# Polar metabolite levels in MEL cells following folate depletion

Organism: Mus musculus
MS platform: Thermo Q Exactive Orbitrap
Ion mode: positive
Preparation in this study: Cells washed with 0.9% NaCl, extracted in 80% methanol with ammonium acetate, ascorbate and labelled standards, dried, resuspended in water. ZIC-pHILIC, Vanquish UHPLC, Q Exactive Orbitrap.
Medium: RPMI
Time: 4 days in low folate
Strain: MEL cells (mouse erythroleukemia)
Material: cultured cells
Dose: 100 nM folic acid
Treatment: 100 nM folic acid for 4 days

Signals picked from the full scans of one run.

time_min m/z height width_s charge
13.37 203.183 5.5e4 133 -
13.37 499.987 5.4e4 15 -
13.40 659.902 1.4e5 12 -
13.40 857.868 7.7e4 13 -
13.42 779.609 4.6e5 36 -
13.42 857.368 1.9e5 30 -
13.45 857.568 1.5e5 28 -
13.45 257.153 7.4e4 6 -
13.45 952.408 6.2e4 7 -
13.47 660.054 5.7e4 6 -
13.50 779.882 2.9e5 25 -
13.50 715.226 1.1e5 7 -
13.50 255.097 5.4e5 39 1
13.52 857.767 1.0e5 6 -
13.55 779.518 5.5e5 40 -
13.55 167.154 2.5e5 269 -
13.55 186.124 1.8e5 6 -
13.55 216.632 1.1e5 13 -
13.55 171.186 9.9e4 51 -
13.55 793.648 9.5e4 7 -
13.55 142.948 5.9e4 57 -
13.55 881.547 5.7e4 9 -
13.55 124.041 5.5e4 13 -
13.57 991.742 1.0e5 22 -
13.57 991.868 1.0e5 6 -
13.60 933.523 1.5e5 6 -
13.60 835.152 1.1e5 6 -
13.60 933.228 1.0e5 15 -
13.62 146.980 5.0e5 190 -
13.62 835.470 9.3e4 7 -
13.65 143.154 2.0e5 342 -
13.65 793.545 1.9e5 18 -
13.65 933.404 1.4e5 19 -
13.65 881.660 1.3e5 7 -
13.65 835.257 1.3e5 7 -
13.65 933.346 1.3e5 25 -
13.65 659.901 8.2e4 12 -
13.67 714.308 5.3e4 6 -
13.70 793.695 1.7e5 12 -
13.70 793.744 1.4e5 12 -
13.70 933.581 1.2e5 6 -
13.70 881.715 9.9e4 10 -
13.70 857.769 8.9e4 6 -
13.70 991.931 7.2e4 15 -
13.70 539.993 6.7e4 15 -
13.72 933.463 1.9e5 7 -
13.72 857.167 1.5e5 6 -
13.72 991.867 1.3e5 6 -
13.72 991.556 9.7e4 10 -
13.72 933.700 8.0e4 10 -
13.72 215.223 5.5e4 30 -
13.75 130.086 5.0e5 18 -
13.75 149.013 6.3e4 51 -
13.75 129.102 6.0e4 22 -
13.75 103.955 5.7e4 54 -
13.77 154.124 2.3e5 18 -
13.77 793.645 1.8e5 4 -
13.77 991.806 1.4e5 16 -
13.77 793.594 1.3e5 10 -
13.77 90.095 1.2e5 19 -
13.77 835.363 1.2e5 9 -
13.77 128.071 1.1e5 30 -
13.77 89.107 9.3e4 64 -
13.77 84.081 7.4e4 19 -
13.77 199.091 6.3e4 16 -
13.77 257.153 6.1e4 4 -
13.80 212.212 1.4e5 186 -
13.80 835.206 9.1e4 9 -
13.80 755.706 8.3e4 7 -
13.80 177.109 5.8e4 15 -
13.82 991.552 1.3e5 6 -
13.82 793.394 8.1e4 12 -
13.82 755.804 7.9e4 10 -
13.82 755.660 7.5e4 6 -
13.85 835.417 9.0e4 6 -
13.87 141.051 7.2e4 21 -
13.90 933.463 1.4e5 10 -
13.90 779.973 9.1e4 6 -
13.90 198.001 6.5e4 99 -
13.90 145.170 5.5e4 48 -
13.92 141.139 2.0e5 327 -
13.92 881.716 8.9e4 6 -
13.95 755.804 6.8e4 6 -
13.95 185.165 6.8e4 57 -
13.95 857.671 6.1e4 9 -
13.97 217.191 8.3e4 188 -
13.97 933.641 6.0e4 7 -
13.97 659.670 5.3e4 10 -
14.00 162.929 6.7e4 54 -
14.05 793.495 6.3e4 6 -
14.05 124.041 5.9e4 13 -
14.07 933.403 7.5e4 7 -
14.07 200.128 5.4e4 16 -
14.10 144.927 6.9e4 57 -
14.12 197.017 8.8e4 67 -
14.17 779.244 6.5e4 9 -
14.19 256.175 8.5e4 6 -
14.22 175.108 2.3e5 25 -
14.22 175.180 1.8e5 9 -
14.24 175.126 7.9e5 21 -
14.24 140.126 1.2e5 339 -
14.27 70.065 4.7e5 13 -
14.27 147.168 3.5e5 163 -
14.27 779.608 2.5e5 9 -
14.27 203.223 1.9e5 34 -
14.27 436.342 1.8e5 525 -
14.27 991.551 1.0e5 6 -
14.27 102.013 5.8e4 6 -
14.29 219.083 3.1e5 25 -
14.29 238.115 2.2e5 22 -
14.29 254.092 1.6e5 19 -
14.29 213.075 1.3e5 19 -
14.29 253.096 8.5e4 18 -
14.29 157.108 8.0e4 26 -
14.29 213.066 7.0e4 10 -
14.32 393.194 1.3e5 15 -
14.32 215.223 1.1e5 28 -
14.32 148.097 7.2e4 9 -
14.32 259.238 5.9e4 4 -
14.34 138.105 4.7e5 12 -
14.34 184.130 1.6e5 22 -
14.34 763.320 1.5e5 6 -
14.36 112.087 7.1e5 19 -
14.36 219.109 6.1e5 19 -
14.36 386.206 4.8e5 15 -
14.36 173.103 4.1e5 21 -
14.36 145.108 3.9e5 21 -
14.36 371.212 3.2e5 13 -
14.36 129.113 2.8e5 16 -
14.36 428.036 2.4e5 13 -
14.36 218.186 2.3e5 59 -
14.36 210.196 2.3e5 326 -
14.36 146.092 2.3e5 26 -
14.36 359.238 1.6e5 14 -
14.36 558.986 1.3e5 10 -
14.36 247.176 1.1e5 16 -
14.36 112.112 1.0e5 31 -
14.36 291.640 9.8e4 25 -
14.36 235.056 8.6e4 19 -
14.36 464.373 7.6e4 49 -
14.36 391.052 6.4e4 15 -
14.39 184.124 5.1e5 23 -
14.39 158.092 4.4e5 25 -
14.39 184.181 4.3e5 336 -
14.39 115.123 3.9e5 369 -
14.39 116.071 3.6e5 25 -
14.39 186.196 1.7e5 177 -
14.39 136.103 1.5e5 25 -
14.39 148.108 1.5e5 19 -
14.39 131.101 1.4e5 22 -
14.39 580.955 1.0e5 16 -
14.39 116.107 8.0e4 16 -
14.39 237.080 7.9e4 12 -
14.39 114.055 7.7e4 34 -
14.39 91.743 7.4e4 13 -
14.39 235.098 7.2e4 12 -
14.39 73.063 7.0e4 10 -
14.41 245.233 2.0e5 50 -
14.41 292.197 9.4e4 13 -
14.41 207.109 8.6e4 22 -
14.41 381.220 7.5e4 9 -
14.41 227.175 6.7e4 230 -
14.41 539.993 6.1e4 16 -
14.41 153.051 5.7e4 211 -
14.41 328.223 5.4e4 12 -
14.44 138.105 3.9e5 7 -
14.44 175.130 3.0e5 15 -
14.44 779.517 2.2e5 9 -
14.44 174.088 1.8e5 23 -
14.44 175.042 1.7e5 23 -
14.44 286.117 6.5e4 6 -
14.44 387.210 5.7e4 15 -
14.46 128.082 8.2e4 23 -
14.49 714.559 2.6e5 7 -
14.49 125.038 8.2e4 259 -
14.49 437.345 5.8e4 96 -
14.49 90.055 5.8e4 134 -
14.51 714.475 2.0e5 16 -
14.51 286.212 6.0e4 4 -
14.56 175.133 8.0e4 15 -
14.56 175.196 7.7e4 13 -
14.59 714.642 2.8e5 7 -
14.61 252.163 2.7e5 20 2
14.64 175.182 8.6e4 7 -
14.71 150.112 8.7e4 275 -
14.71 340.268 6.8e4 256 -
14.71 74.060 5.5e4 252 -
14.73 159.149 3.3e5 329 -
14.73 154.044 3.0e5 536 -
14.73 182.165 2.1e5 313 -
14.73 175.127 1.9e5 12 -
14.73 175.180 6.4e4 6 -
14.73 290.123 5.9e4 71 -
14.73 237.196 5.8e4 224 -
14.73 245.222 5.8e4 111 -
14.73 142.123 5.7e4 256 -
14.73 155.107 5.5e4 253 -
14.76 171.186 5.9e4 256 -
14.78 714.893 8.9e4 6 -
14.83 156.077 8.3e4 235 -
14.86 714.977 9.1e4 13 -
14.86 779.427 6.9e4 9 -
14.96 148.060 2.0e5 8 -
14.96 258.110 6.5e4 5 -
14.98 217.191 7.4e4 256 -
15.19 714.893 7.9e4 12 -
15.19 124.041 5.7e4 14 -
15.21 714.809 6.7e4 30 -
15.21 779.610 6.2e4 5 -
15.26 156.150 7.8e4 339 -
15.31 779.430 5.5e4 8 -
15.46 257.933 6.8e4 15 -
15.49 339.264 3.0e5 505 -
15.54 158.118 5.8e4 253 -
15.64 714.643 5.6e4 9 -
15.64 128.071 5.5e4 266 -
15.69 164.067 1.2e5 247 -
15.74 116.045 6.6e4 47 -
16.24 176.139 8.3e4 69 -
16.34 270.148 5.9e4 58 -
16.49 185.165 8.6e4 278 -
16.57 141.051 6.8e4 246 -
16.57 151.096 6.7e4 275 -
16.59 287.244 1.3e5 65 1
17.00 158.165 7.0e5 146 -
17.20 257.153 8.7e4 41 -
17.20 340.249 6.0e4 51 -
17.22 346.982 7.0e4 134 -
17.32 159.168 6.7e4 112 -
17.32 166.046 5.5e4 249 -
17.58 144.138 9.9e4 275 -
17.60 197.017 1.9e5 178 -
17.60 221.017 5.6e4 202 -
17.65 233.967 8.5e4 175 -
17.88 126.055 7.9e4 271 -
17.95 198.001 1.4e5 204 -
17.95 102.013 8.2e4 157 -
17.95 375.937 5.6e4 145 -
17.98 120.024 8.3e4 124 -
18.00 155.990 6.7e4 172 -
18.03 273.960 9.7e4 115 -
18.03 297.960 6.2e4 125 -
18.03 179.990 5.6e4 193 -
18.10 119.040 1.2e5 116 -
18.10 351.937 1.1e5 154 -
18.18 174.001 7.7e4 157 -
18.20 125.071 1.3e5 287 -
18.20 374.903 1.3e5 103 -
18.23 145.019 5.6e4 112 -
18.43 143.040 6.0e5 187 -
18.43 181.939 9.0e4 27 -
18.56 296.926 9.7e4 53 -
18.61 362.898 7.6e4 9 -
18.63 218.949 7.6e4 27 -
18.71 140.971 3.8e5 7 -
18.73 250.051 8.3e4 9 -
18.76 96.957 5.5e4 18 -
18.78 127.087 5.5e4 247 -
18.83 162.929 2.4e5 16 -
18.83 122.006 9.0e4 16 -
18.83 917.766 6.7e4 9 -
18.85 484.895 4.9e5 46 -
18.85 180.964 3.1e5 24 -
18.85 129.001 1.4e5 7 -
18.88 202.922 3.4e5 53 -
18.88 162.953 1.8e5 11 -
18.88 112.112 9.1e4 18 -
18.88 316.188 8.4e4 10 -
18.88 184.920 7.6e4 13 -
18.88 272.915 7.3e4 6 -
18.90 550.816 1.3e5 10 -
18.90 87.092 1.2e5 13 -
18.90 319.894 6.2e4 6 -
18.90 296.051 5.5e4 9 -
18.92 374.857 2.0e5 14 -
18.92 120.972 1.3e5 16 -
18.92 531.815 1.2e5 6 -
18.92 300.645 7.2e4 3 -
18.92 360.922 6.6e4 4 -
18.92 524.836 5.4e4 7 -
18.95 234.930 3.4e5 9 -
18.95 579.864 2.7e5 24 -
18.95 550.869 1.4e5 6 -
18.95 378.905 8.4e4 11 -
18.95 498.858 7.7e4 6 -
18.95 75.200 6.5e4 6 -
18.95 253.923 5.6e4 6 -
18.95 438.834 5.3e4 4 -
18.97 358.880 1.7e5 12 -
18.97 261.130 1.3e5 9 -
18.97 398.840 9.8e4 6 -
18.97 422.871 8.0e4 4 -
18.97 294.905 7.5e4 7 -
18.97 334.865 7.4e4 4 -
18.97 256.058 5.6e4 11 -
18.98 286.928 1.8e5 44 -
19.00 234.905 7.0e5 33 -
19.00 234.077 6.2e5 44 -
19.00 128.946 4.5e5 13 -
19.00 781.301 2.6e5 6 -
19.00 423.880 1.8e5 21 -
19.00 686.831 1.4e5 6 -
19.00 495.883 8.8e4 6 -
19.02 128.916 3.3e5 10 -
19.02 102.055 2.2e5 13 -
19.02 611.868 1.7e5 11 -
19.02 624.831 1.5e5 7 -
19.02 234.823 1.2e5 14 -
19.02 695.850 1.2e5 6 -
19.02 491.681 1.2e5 4 -
19.02 478.348 6.0e4 4 -
19.04 549.868 4.2e5 4 -
19.04 666.321 4.1e5 11 -
19.04 747.829 3.1e5 24 -
19.04 268.893 2.9e5 23 -
19.04 783.775 2.4e5 18 -
19.04 907.276 2.2e5 21 -
19.04 359.921 1.7e5 25 -
19.04 498.357 1.5e5 12 -
19.04 498.830 1.4e5 13 -
19.04 529.357 1.2e5 6 -
19.04 235.037 1.1e5 7 -
19.04 456.366 9.9e4 4 -
19.05 360.890 1.2e5 6 -
19.07 968.775 7.8e5 26 -
19.07 645.810 5.9e5 23 -
19.07 625.801 5.6e5 16 -
19.07 778.828 5.6e5 24 -
19.07 686.329 3.7e5 23 2
19.07 234.927 3.6e5 9 -
19.07 644.339 3.5e5 18 -
19.07 381.903 3.2e5 26 -
19.07 979.766 3.1e5 17 -
19.07 168.953 2.8e5 6 -
19.07 274.922 2.6e5 23 -
19.07 447.347 2.5e5 4 -
19.07 616.814 2.5e5 13 -
19.07 846.746 2.1e5 13 -
19.07 537.874 2.0e5 9 -
19.07 834.786 1.8e5 9 -
19.07 72.757 1.4e5 26 -
19.07 329.890 1.4e5 4 -
19.07 425.365 1.2e5 7 -
19.07 467.842 1.2e5 7 -
19.07 70.753 1.2e5 9 -
19.07 70.315 1.1e5 11 -
19.07 79.646 1.0e5 10 -
19.07 518.366 8.6e4 3 -
19.09 687.801 8.1e5 27 -
19.09 605.791 7.2e5 21 -
19.09 842.801 6.8e5 21 -
19.09 771.783 6.7e5 17 -
19.09 499.827 6.3e5 18 -
19.09 425.867 6.1e5 27 -
19.09 705.837 5.9e5 23 -
19.09 413.873 5.5e5 9 -
19.09 740.785 5.4e5 16 -
19.09 866.760 4.9e5 23 -
19.09 926.784 4.7e5 13 -
19.09 426.868 4.6e5 23 -
19.09 487.868 4.4e5 27 -
19.09 593.832 4.3e5 20 1
19.09 728.321 4.2e5 14 -
19.09 621.855 4.0e5 26 -
19.09 823.294 3.9e5 9 -
19.09 655.330 3.8e5 16 -
19.09 360.878 3.6e5 17 -
19.09 528.887 3.3e5 26 -
19.09 488.868 3.2e5 13 -
19.09 572.820 3.2e5 9 -
19.09 317.916 2.9e5 26 -
19.09 506.873 2.8e5 14 -
19.09 899.727 2.6e5 6 -
19.09 801.813 2.6e5 21 -
19.09 371.881 2.5e5 11 -
19.09 572.851 2.4e5 11 -
19.09 921.710 2.2e5 13 -
19.09 976.665 2.1e5 16 -
19.09 307.895 1.8e5 6 -
19.09 157.134 1.7e5 11 -
19.09 509.348 1.7e5 5 -
19.09 890.712 1.6e5 7 -
19.09 718.832 1.5e5 13 -
19.09 520.339 1.4e5 3 -
19.09 500.329 1.3e5 11 -
19.09 77.642 1.1e5 24 -
19.09 254.932 9.3e4 6 -
19.09 424.834 8.6e4 6 -
19.09 440.829 8.1e4 7 -
19.09 477.846 4.1e5 18 -
19.11 886.765 7.8e5 23 -
19.11 729.793 7.2e5 20 -
19.11 948.765 6.9e5 16 -
19.11 813.775 6.1e5 23 -
19.11 663.847 6.0e5 26 -
19.11 950.738 5.9e5 20 -
19.11 897.757 5.9e5 21 -
19.11 855.765 5.8e5 17 -
19.11 954.685 5.4e5 23 -
19.11 835.756 4.8e5 11 -
